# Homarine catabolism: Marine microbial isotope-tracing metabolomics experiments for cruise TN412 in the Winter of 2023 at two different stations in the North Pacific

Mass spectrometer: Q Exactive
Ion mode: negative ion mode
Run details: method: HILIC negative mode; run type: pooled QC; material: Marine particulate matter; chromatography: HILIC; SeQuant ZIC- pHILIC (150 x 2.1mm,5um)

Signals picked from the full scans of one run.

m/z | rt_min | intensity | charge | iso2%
110.043 | 12.76 | 4.8e4 | - | -
212.132 | 12.76 | 4.0e4 | - | -
101.034 | 12.76 | 3.8e4 | - | -
136.051 | 12.78 | 3.6e5 | - | -
148.051 | 12.78 | 3.5e5 | - | -
105.045 | 12.78 | 3.4e5 | - | -
122.035 | 12.78 | 3.2e5 | - | -
130.040 | 12.78 | 3.1e5 | - | -
66.008 | 12.78 | 3.1e5 | - | -
82.029 | 12.78 | 3.1e5 | - | -
131.035 | 12.78 | 2.9e5 | - | -
157.051 | 12.78 | 2.8e5 | - | -
134.035 | 12.78 | 2.8e5 | - | -
133.051 | 12.78 | 2.6e5 | - | -
171.067 | 12.78 | 2.2e5 | - | -
107.024 | 12.78 | 2.1e5 | - | -
95.024 | 12.78 | 2.1e5 | - | -
159.067 | 12.78 | 2.1e5 | - | -
65.997 | 12.78 | 1.8e5 | - | -
108.019 | 12.78 | 1.8e5 | - | -
175.062 | 12.78 | 1.7e5 | - | -
121.040 | 12.78 | 1.7e5 | - | -
186.078 | 12.78 | 1.6e5 | - | -
149.046 | 12.78 | 1.4e5 | - | -
125.035 | 12.78 | 1.2e5 | - | -
189.078 | 12.78 | 1.2e5 | - | -
133.040 | 12.78 | 1.1e5 | - | -
172.062 | 12.78 | 1.0e5 | - | -
202.073 | 12.78 | 1.0e5 | - | -
198.078 | 12.78 | 9.4e4 | - | -
173.082 | 12.78 | 8.8e4 | - | -
108.056 | 12.78 | 8.1e4 | - | -
165.077 | 12.78 | 7.3e4 | - | -
166.061 | 12.78 | 7.0e4 | - | -
84.019 | 12.78 | 6.7e4 | - | -
158.046 | 12.78 | 6.7e4 | - | -
120.019 | 12.78 | 6.7e4 | - | -
201.078 | 12.78 | 6.4e4 | - | -
216.089 | 12.78 | 6.2e4 | - | -
138.030 | 12.78 | 6.0e4 | - | -
108.039 | 12.78 | 6.0e4 | - | -
150.030 | 12.78 | 5.8e4 | - | -
110.024 | 12.78 | 5.2e4 | - | -
191.093 | 12.78 | 5.2e4 | - | -
169.051 | 12.78 | 5.1e4 | - | -
135.030 | 12.78 | 4.6e4 | - | -
72.008 | 12.78 | 4.5e4 | - | -
143.035 | 12.78 | 4.1e4 | - | -
159.029 | 12.78 | 3.9e4 | - | -
115.014 | 12.78 | 3.9e4 | - | -
84.027 | 12.78 | 3.8e4 | - | -
79.029 | 12.78 | 3.6e4 | - | -
193.071 | 12.79 | 8.3e4 | - | -
78.958 | 12.79 | 4.9e4 | - | -
154.011 | 12.85 | 5.6e4 | - | -
172.009 | 12.87 | 8.2e4 | - | -
61.027 | 12.87 | 7.0e4 | - | -
87.019 | 12.87 | 4.0e4 | - | -
225.089 | 12.87 | 3.8e4 | - | -
124.051 | 12.88 | 1.7e5 | - | -
144.056 | 12.88 | 1.3e5 | - | -
146.071 | 12.88 | 1.2e5 | - | -
177.077 | 12.88 | 1.1e5 | - | -
96.056 | 12.88 | 1.1e5 | - | -
88.039 | 12.88 | 9.4e4 | - | -
173.046 | 12.88 | 8.3e4 | - | -
134.071 | 12.88 | 7.9e4 | - | -
161.082 | 12.88 | 6.5e4 | - | -
185.083 | 12.88 | 6.3e4 | - | -
142.040 | 12.88 | 6.1e4 | - | -
200.094 | 12.88 | 5.7e4 | - | -
135.067 | 12.88 | 5.2e4 | - | -
76.987 | 12.88 | 4.7e4 | - | -
134.046 | 12.88 | 4.7e4 | - | -
129.055 | 12.88 | 4.5e4 | - | -
133.026 | 12.88 | 4.5e4 | - | -
178.061 | 12.88 | 4.3e4 | - | -
205.072 | 12.88 | 3.8e4 | - | -
158.035 | 12.88 | 3.7e4 | - | -
183.067 | 12.88 | 3.7e4 | - | -
133.059 | 12.90 | 4.6e4 | - | -
81.045 | 12.93 | 2.6e5 | - | -
122.035 | 12.93 | 2.3e5 | - | -
150.066 | 12.93 | 2.0e5 | - | -
110.035 | 12.93 | 1.9e5 | - | -
111.055 | 12.93 | 1.7e5 | - | -
97.040 | 12.93 | 1.5e5 | - | -
147.067 | 12.93 | 1.5e5 | - | -
99.019 | 12.93 | 1.3e5 | - | -
138.066 | 12.93 | 9.9e4 | - | -
161.045 | 12.93 | 9.2e4 | - | -
119.024 | 12.93 | 9.1e4 | - | -
137.035 | 12.93 | 7.6e4 | - | -
76.003 | 12.93 | 5.8e4 | - | -
98.035 | 12.93 | 5.4e4 | - | -
152.046 | 12.93 | 5.3e4 | - | -
246.930 | 12.93 | 4.8e4 | - | -
139.050 | 12.93 | 4.7e4 | - | -
174.078 | 12.93 | 4.2e4 | - | -
322.918 | 12.93 | 3.9e4 | - | -
140.965 | 12.95 | 2.7e5 | - | -
156.942 | 12.95 | 1.5e5 | - | -
104.024 | 12.95 | 5.9e4 | - | -
94.003 | 12.95 | 4.1e4 | - | -
222.915 | 12.95 | 3.9e4 | - | -
211.912 | 12.99 | 3.9e4 | - | -
169.097 | 13.02 | 4.2e4 | - | -
306.050 | 13.02 | 3.8e4 | - | -
341.109 | 13.02 | 3.8e4 | - | -
188.954 | 13.04 | 5.6e4 | - | -
71.013 | 13.07 | 4.5e4 | - | -
171.138 | 13.10 | 4.4e4 | - | -
416.149 | 13.13 | 3.9e4 | - | -
180.957 | 13.15 | 1.4e5 | - | -
61.027 | 13.15 | 6.6e4 | - | -
132.983 | 13.18 | 4.0e5 | - | -
171.006 | 13.18 | 2.1e5 | - | -
415.146 | 13.18 | 1.9e5 | - | -
129.018 | 13.20 | 4.5e4 | - | -
61.017 | 13.21 | 3.0e5 | - | -
125.035 | 13.21 | 7.6e4 | - | -
61.001 | 13.23 | 3.2e5 | - | -
76.987 | 13.24 | 4.7e4 | - | -
140.046 | 13.24 | 4.7e4 | - | -
160.062 | 13.24 | 4.3e4 | - | -
98.035 | 13.24 | 4.3e4 | - | -
94.003 | 13.24 | 3.7e4 | - | -
147.029 | 13.26 | 2.2e5 | - | -
73.028 | 13.26 | 2.1e5 | - | -
165.019 | 13.26 | 8.4e4 | - | -
280.906 | 13.26 | 4.5e4 | - | -
104.024 | 13.27 | 3.9e4 | - | -
127.050 | 13.29 | 4.3e4 | - | -
139.050 | 13.29 | 4.0e4 | - | -
323.029 | 13.30 | 8.5e4 | - | -
322.918 | 13.33 | 5.0e4 | - | -
101.023 | 13.41 | 9.5e4 | - | -
174.067 | 13.41 | 4.4e4 | - | -
184.062 | 13.41 | 4.3e4 | - | -
164.046 | 13.41 | 3.8e4 | - | -
167.996 | 13.44 | 6.8e4 | - | -
212.235 | 13.46 | 3.8e4 | - | -
61.017 | 13.47 | 2.7e5 | - | -
145.013 | 13.47 | 2.1e5 | - | -
117.928 | 13.47 | 4.1e4 | - | -
177.040 | 13.51 | 7.4e4 | - | -
238.948 | 13.51 | 6.9e4 | - | -
212.131 | 13.51 | 3.7e4 | - | -
61.002 | 13.55 | 1.2e5 | - | -
174.940 | 13.57 | 3.7e4 | - | -
122.035 | 13.60 | 1.8e5 | - | -
138.030 | 13.60 | 3.7e4 | - | -
257.948 | 13.62 | 4.1e4 | - | -
333.059 | 13.66 | 7.0e4 | - | -
214.080 | 13.68 | 1.4e5 | - | -
148.112 | 13.69 | 4.4e4 | - | -
89.023 | 13.71 | 1.0e5 | - | -
151.039 | 13.71 | 4.3e4 | - | -
61.017 | 13.76 | 3.6e5 | - | -
210.078 | 13.76 | 4.8e4 | - | -
175.024 | 13.77 | 2.4e5 | - | -
122.035 | 13.79 | 2.2e5 | - | -
142.040 | 13.80 | 6.0e4 | - | -
191.057 | 13.80 | 5.3e4 | - | -
196.062 | 13.80 | 4.8e4 | - | -
228.089 | 13.80 | 4.7e4 | - | -
160.062 | 13.80 | 4.6e4 | - | -
156.056 | 13.80 | 4.2e4 | - | -
117.045 | 13.80 | 3.8e4 | - | -
91.021 | 13.82 | 2.0e5 | - | -
101.060 | 13.82 | 1.7e5 | - | -
115.029 | 13.82 | 4.6e4 | - | -
225.089 | 13.82 | 3.7e4 | - | -
112.984 | 13.82 | 3.6e4 | - | -
123.055 | 13.83 | 1.9e5 | - | -
174.066 | 13.83 | 5.5e4 | - | -
204.089 | 13.83 | 4.4e4 | - | -
124.051 | 13.85 | 1.3e5 | - | -
174.078 | 13.86 | 4.4e4 | - | -
61.115 | 13.88 | 1.6e5 | - | -
183.067 | 13.88 | 4.7e4 | - | -
71.013 | 13.88 | 4.6e4 | - | -
103.003 | 13.90 | 2.5e5 | - | -
115.003 | 13.90 | 6.8e4 | - | -
79.029 | 13.90 | 4.7e4 | - | -
115.014 | 13.90 | 4.3e4 | - | -
134.035 | 13.91 | 2.7e5 | - | -
122.035 | 13.91 | 2.4e5 | - | -
133.051 | 13.91 | 1.9e5 | - | -
185.083 | 13.91 | 6.0e4 | - | -
110.024 | 13.91 | 3.6e4 | - | -
93.008 | 13.93 | 1.6e5 | - | -
110.043 | 13.93 | 6.9e4 | - | -
61.017 | 13.94 | 3.6e5 | - | -
61.001 | 13.94 | 2.6e5 | - | -
121.028 | 13.94 | 2.0e5 | - | -
179.055 | 13.97 | 2.5e5 | - | -
198.956 | 13.97 | 7.3e4 | - | -
76.003 | 13.99 | 5.3e4 | - | -
172.976 | 14.04 | 1.5e5 | - | -
